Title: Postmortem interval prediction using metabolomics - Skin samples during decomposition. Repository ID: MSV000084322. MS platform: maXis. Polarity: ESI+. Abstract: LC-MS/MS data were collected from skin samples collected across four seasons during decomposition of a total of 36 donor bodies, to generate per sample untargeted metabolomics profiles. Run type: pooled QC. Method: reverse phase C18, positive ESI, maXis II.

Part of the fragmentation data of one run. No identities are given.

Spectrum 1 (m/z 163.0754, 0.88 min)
105.0342: 61; 106.0168: 14; 139.9814: 16;
163.0726: 100

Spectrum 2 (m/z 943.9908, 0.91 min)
200.0643: 13; 233.0640: 11; 267.1192: 13;
329.8110: 3; 399.1200: 11; 482.2550: 12;
496.0301: 13; 521.1973: 10; 576.2856: 5;
605.2267: 8; 624.3510: 5; 677.0252: 11;
744.2008: 7; 789.9995: 15; 830.8582: 11;
893.2078: 4; 896.2389: 14; 902.1026: 11;
943.9826: 100

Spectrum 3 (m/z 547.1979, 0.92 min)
233.0797: 10; 337.1050: 100; 338.1057: 16

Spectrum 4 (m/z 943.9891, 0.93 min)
256.9370: 11; 261.8208: 5; 336.9246: 9;
344.2306: 9; 462.8925: 14; 474.1262: 9;
486.2334: 10; 578.9205: 11; 677.7870: 10;
677.8904: 13; 790.0026: 16; 817.4371: 5;
832.5755: 6; 920.1690: 6; 923.5792: 4;
943.9801: 100

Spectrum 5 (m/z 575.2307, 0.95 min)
233.0637: 9; 243.0992: 7; 261.1025: 38;
337.1028: 75; 338.1107: 9; 339.1072: 5;
339.1959: 5; 365.0650: 5; 365.1378: 100;
366.1419: 32; 438.1120: 5; 539.3033: 5

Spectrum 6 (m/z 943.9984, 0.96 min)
408.9260: 10; 627.2562: 8; 667.9022: 8;
735.0109: 9; 812.9213: 9; 830.4078: 3;
932.3509: 4; 944.0055: 100

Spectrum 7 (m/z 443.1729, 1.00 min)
163.0746: 13; 205.9807: 9; 233.0795: 100;
234.0847: 28; 287.1642: 7; 327.1754: 7;
423.1636: 6

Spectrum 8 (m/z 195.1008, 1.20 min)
85.0648: 31; 171.9489: 23; 195.1023: 100

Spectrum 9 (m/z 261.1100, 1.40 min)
218.0218: 4; 261.1099: 100

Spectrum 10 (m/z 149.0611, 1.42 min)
88.9407: 15; 105.0339: 55; 105.1280: 4;
149.0614: 100

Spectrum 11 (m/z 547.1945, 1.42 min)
233.0747: 19; 337.0031: 5; 337.0392: 11;
337.1022: 100; 338.1048: 25; 339.1110: 5

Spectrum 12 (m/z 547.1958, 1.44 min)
233.0804: 20; 337.1054: 100; 338.1134: 20;
339.1029: 6

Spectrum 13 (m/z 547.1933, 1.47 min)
233.0749: 15; 234.0574: 4; 337.1042: 100;
338.1041: 16

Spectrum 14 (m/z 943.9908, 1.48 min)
337.0968: 9; 413.8876: 7; 493.1343: 4;
625.3806: 8; 647.2015: 11; 679.9270: 8;
682.2684: 9; 690.8716: 6; 701.1996: 6;
865.8075: 7; 943.9945: 100

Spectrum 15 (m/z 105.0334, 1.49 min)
91.9466: 7; 105.0340: 100

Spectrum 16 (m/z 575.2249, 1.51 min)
201.8311: 6; 233.0794: 13; 234.0278: 5;
243.0963: 4; 261.1110: 42; 262.1152: 11;
263.1188: 15; 268.0091: 8; 306.0606: 5;
337.1112: 71; 338.0533: 4; 338.1082: 10;
365.1342: 100; 366.1029: 8; 366.1387: 26

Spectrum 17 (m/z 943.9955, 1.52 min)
217.0501: 11; 241.1264: 10; 247.0175: 13;
337.1134: 10; 402.3196: 11; 424.4840: 8;
565.9891: 12; 662.1217: 11; 929.3109: 5;
942.0789: 3; 944.0008: 100

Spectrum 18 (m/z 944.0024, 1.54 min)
453.9444: 68; 524.2913: 87; 616.1214: 53;
657.9973: 89; 658.9661: 100; 662.3192: 100;
688.0090: 79; 707.8266: 97; 709.8960: 63;
840.3833: 74; 902.0299: 66; 930.1243: 34

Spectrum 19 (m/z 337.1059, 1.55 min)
337.0067: 1; 337.0533: 11; 337.1069: 100;
337.1848: 1

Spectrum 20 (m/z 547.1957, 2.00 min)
233.0781: 21; 337.0342: 11; 337.1039: 100;
338.1120: 25; 339.1039: 6

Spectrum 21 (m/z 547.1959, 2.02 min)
233.0790: 15; 337.1074: 100; 338.1115: 23

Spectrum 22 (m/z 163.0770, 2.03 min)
105.0149: 11; 105.0317: 23; 163.0767: 100

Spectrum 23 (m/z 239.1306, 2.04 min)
105.0290: 24; 113.0942: 30; 117.0789: 33;
163.0290: 14; 163.0838: 100; 165.1782: 9;
210.0629: 16; 217.0003: 16; 222.0582: 21;
232.9452: 17; 239.1272: 27

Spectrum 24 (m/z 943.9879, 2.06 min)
344.8271: 8; 365.1256: 14; 482.9768: 5;
541.1835: 7; 575.0292: 10; 659.1127: 4;
665.2307: 8; 666.9906: 3; 677.9766: 5;
718.6516: 4; 736.7394: 6; 811.2756: 8;
943.9941: 100

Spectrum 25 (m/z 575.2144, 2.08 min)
233.0802: 19; 234.0677: 4; 236.0762: 5;
261.1043: 29; 263.1161: 4; 265.0752: 4;
269.0239: 5; 337.1050: 92; 338.1156: 10;
339.1213: 9; 354.1982: 6; 365.0738: 20;
365.1355: 100; 365.3011: 5; 366.0633: 5;
366.1442: 35; 367.1509: 10; 407.0610: 5;
504.9588: 5

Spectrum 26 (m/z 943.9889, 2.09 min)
158.9966: 5; 337.0724: 9; 337.1175: 20;
378.1413: 7; 431.0708: 10; 661.2415: 5;
761.0873: 4; 766.5599: 11; 901.9371: 4;
943.9901: 100

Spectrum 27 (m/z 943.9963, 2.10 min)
322.9810: 20; 337.1223: 4; 365.1412: 20;
565.4641: 9; 565.9544: 5; 585.9647: 9;
592.9882: 23; 774.9440: 8; 940.1256: 9;
944.0009: 100

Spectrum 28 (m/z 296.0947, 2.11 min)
93.0625: 12; 124.0405: 6; 151.1163: 9;
160.9975: 6; 161.0910: 8; 197.0023: 7;
215.0300: 18; 219.2078: 9; 231.2195: 9;
237.0509: 7; 237.0844: 7; 243.1442: 10;
247.0888: 11; 257.2470: 9; 261.2246: 8;
268.0322: 5; 268.1082: 3; 277.1725: 6;
279.2425: 10; 285.0140: 4; 285.0575: 6;
288.0834: 6; 289.0204: 6; 296.0920: 100

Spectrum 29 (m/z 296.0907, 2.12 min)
137.0992: 54; 145.1087: 19; 180.0271: 35;
183.1354: 100; 189.1122: 28; 198.0133: 30;
208.0389: 42; 215.0212: 35; 236.0775: 44;
237.0739: 31; 268.0451: 25; 268.0945: 36;
269.0733: 39; 269.1885: 9; 277.2245: 26;
277.2760: 49; 278.1837: 29

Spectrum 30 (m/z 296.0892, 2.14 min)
119.0965: 20; 201.0694: 21; 209.2411: 3;
215.0231: 16; 220.2132: 12; 236.0650: 16;
257.2260: 15; 257.2502: 9; 267.0521: 14;
273.1102: 18; 278.7851: 15; 279.1582: 20;
285.0017: 30; 296.0903: 100

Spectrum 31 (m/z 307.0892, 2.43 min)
95.0655: 3; 106.0199: 3; 120.0490: 6;
122.0480: 5; 123.0697: 5; 124.0915: 6;
148.0517: 5; 161.9954: 2; 183.9958: 10;
186.0370: 3; 199.0748: 3; 201.0483: 3;
204.0438: 15; 205.0319: 3; 213.1211: 12;
215.1033: 4; 216.0198: 1; 241.1014: 19;
303.1966: 3; 305.2581: 3; 307.0884: 100

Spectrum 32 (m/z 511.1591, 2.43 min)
233.0795: 100; 234.0297: 5; 234.0829: 11;
301.0310: 7; 301.0760: 47; 302.0808: 4

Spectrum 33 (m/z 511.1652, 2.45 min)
231.0628: 5; 233.0803: 100; 234.0751: 12;
271.0215: 6; 273.0730: 4; 301.0744: 30

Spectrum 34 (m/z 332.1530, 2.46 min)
104.9753: 8; 149.0259: 11; 149.0580: 100;
150.0527: 9; 151.0500: 6; 182.2316: 9;
271.0204: 11; 293.0772: 7; 315.1166: 8;
317.0471: 5

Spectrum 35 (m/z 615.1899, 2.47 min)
271.0312: 22; 301.0728: 11; 337.0433: 6;
337.1041: 100; 338.1091: 20

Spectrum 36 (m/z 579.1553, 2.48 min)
231.1703: 6; 233.0837: 8; 234.0720: 9;
261.1070: 12; 262.1030: 8; 263.0930: 12;
265.1252: 13; 265.1471: 8; 267.1498: 27;
268.1566: 7; 271.0285: 13; 271.9983: 11;
301.0749: 100; 301.9796: 7; 310.0936: 8;
311.1797: 9; 311.6906: 7; 323.0471: 7;
337.0666: 7; 337.1068: 16; 345.0020: 6;
365.0527: 7; 365.1127: 12; 365.1651: 10;
366.1422: 29; 368.0102: 14; 373.7363: 6;
380.9464: 8

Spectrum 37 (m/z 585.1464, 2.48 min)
156.0099: 18; 157.0125: 4; 271.0311: 100;
272.0250: 21; 273.0283: 10; 337.1095: 5;
365.1378: 5; 373.8741: 4

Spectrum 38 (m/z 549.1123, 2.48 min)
204.0423: 4; 233.0747: 13; 279.0937: 42;
280.0921: 7; 337.0160: 4; 337.1029: 100;
338.1102: 21; 339.1118: 6

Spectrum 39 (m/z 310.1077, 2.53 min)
139.0365: 19; 155.0995: 47; 178.0902: 19;
182.0551: 25; 182.0733: 21; 210.0617: 41;
238.0473: 28; 238.0865: 100; 239.0454: 19;
239.0896: 35; 267.0490: 26; 282.0358: 31;
282.0841: 63; 282.9872: 12; 283.0159: 28

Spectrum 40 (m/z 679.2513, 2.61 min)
337.1084: 57; 338.1058: 7; 365.1359: 100;
366.1419: 16

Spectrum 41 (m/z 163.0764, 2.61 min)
105.0292: 14; 106.0387: 13; 139.0323: 7;
145.0067: 7; 145.1015: 6; 163.0730: 100

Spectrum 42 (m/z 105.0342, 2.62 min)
87.0448: 14; 105.0333: 100

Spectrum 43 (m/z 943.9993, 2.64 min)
233.0779: 10; 244.9893: 13; 419.1163: 3;
424.4105: 12; 484.9130: 12; 499.2040: 5;
521.0568: 6; 556.7350: 4; 581.2819: 7;
586.3077: 2; 660.1166: 5; 663.3787: 8;
717.0048: 4; 731.4228: 9; 784.3821: 4;
883.3541: 6; 940.9396: 8; 943.9974: 100

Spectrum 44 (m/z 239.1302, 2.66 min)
95.0780: 18; 105.0318: 28; 143.0916: 21;
159.1044: 18; 163.0696: 100; 163.9995: 4;
164.0658: 19; 164.0889: 17; 181.0826: 16;
195.0295: 15; 205.0026: 12; 223.1675: 9;
235.0872: 17

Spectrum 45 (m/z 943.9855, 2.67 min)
233.0632: 74; 269.0557: 51; 309.1189: 50;
337.0948: 59; 345.8403: 26; 383.2143: 50;
396.8160: 71; 414.4638: 59; 451.1941: 79;
499.0614: 79; 512.9654: 50; 552.9956: 100;
559.3329: 44; 566.9765: 59; 663.3585: 37;
762.7884: 18; 776.3885: 60; 776.9951: 50;
937.4700: 19

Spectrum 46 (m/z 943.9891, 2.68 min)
288.9236: 10; 289.8415: 4; 289.9932: 11;
323.0724: 7; 324.9409: 11; 337.0237: 9;
370.4391: 16; 394.9006: 11; 486.1274: 8;
522.7653: 3; 538.8526: 5; 565.9791: 6;
713.9316: 6; 769.0024: 7; 895.0823: 8;
902.0554: 8; 940.9458: 6; 943.9937: 100

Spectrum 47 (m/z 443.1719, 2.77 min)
211.1142: 12; 233.0179: 7; 233.0801: 100;
234.0878: 18; 235.0675: 9; 235.1214: 12;
237.7946: 4; 247.1791: 11; 321.1214: 6;
346.0869: 10; 354.9221: 7; 357.2111: 5;
358.9840: 7; 365.1041: 5; 402.0710: 8;
440.3191: 7

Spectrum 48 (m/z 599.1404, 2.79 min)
96.0317: 7; 108.0444: 9; 130.0167: 11;
156.0107: 21; 261.0965: 12; 282.1210: 7;
284.0931: 6; 285.0223: 100; 285.9963: 7;
286.0266: 6; 286.9826: 13; 287.0254: 31;
301.1377: 6; 322.9690: 7; 328.9489: 4;
337.1063: 8; 338.0470: 7; 338.1127: 8;
357.2276: 5; 365.1186: 9; 365.1428: 14;
367.1419: 6; 388.8366: 9; 407.0666: 16;
465.1004: 5; 479.1140: 6; 557.0235: 8;
565.0537: 5

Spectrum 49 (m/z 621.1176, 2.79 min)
160.9915: 7; 164.0810: 8; 169.9873: 6;
233.0770: 7; 234.0799: 6; 265.9223: 6;
278.2453: 8; 290.9261: 4; 307.0153: 6;
307.1916: 5; 308.0060: 7; 316.9578: 6;
322.9797: 9; 323.8746: 6; 331.9537: 7;
337.0400: 16; 337.1054: 100; 338.0988: 21;
351.8510: 4; 355.2203: 5; 416.9583: 7;
423.1337: 5; 447.1204: 8; 475.9723: 8;
561.3391: 5; 569.7448: 5

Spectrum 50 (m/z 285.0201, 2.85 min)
99.0800: 19; 105.0316: 11; 108.0413: 26;
124.0406: 11; 156.0139: 100; 157.0083: 18;
167.1071: 11; 179.0052: 12; 185.1585: 13;
215.0578: 11; 224.2039: 12; 246.1179: 8;
249.1345: 12; 253.0126: 7; 262.1004: 9;
263.0745: 16; 265.1790: 8; 265.2452: 16;
265.2774: 6; 266.2494: 10; 266.9951: 10;
268.1692: 12; 283.2637: 13; 283.2854: 6;
283.3097: 9

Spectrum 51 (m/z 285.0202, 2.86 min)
95.0696: 14; 97.1020: 20; 105.0238: 14;
108.0368: 14; 111.0826: 17; 121.1085: 6;
125.0948: 15; 152.1578: 10; 155.9826: 17;
156.0117: 97; 157.0140: 21; 158.0100: 19;
165.1384: 10; 177.1596: 8; 195.1679: 14;
197.0353: 11; 201.1243: 12; 219.1118: 13;
237.0962: 13; 243.2455: 5; 247.2435: 8;
265.2176: 19; 265.2583: 16; 266.2673: 13;
278.7977: 6; 283.1631: 9; 283.2671: 9;
285.0166: 100
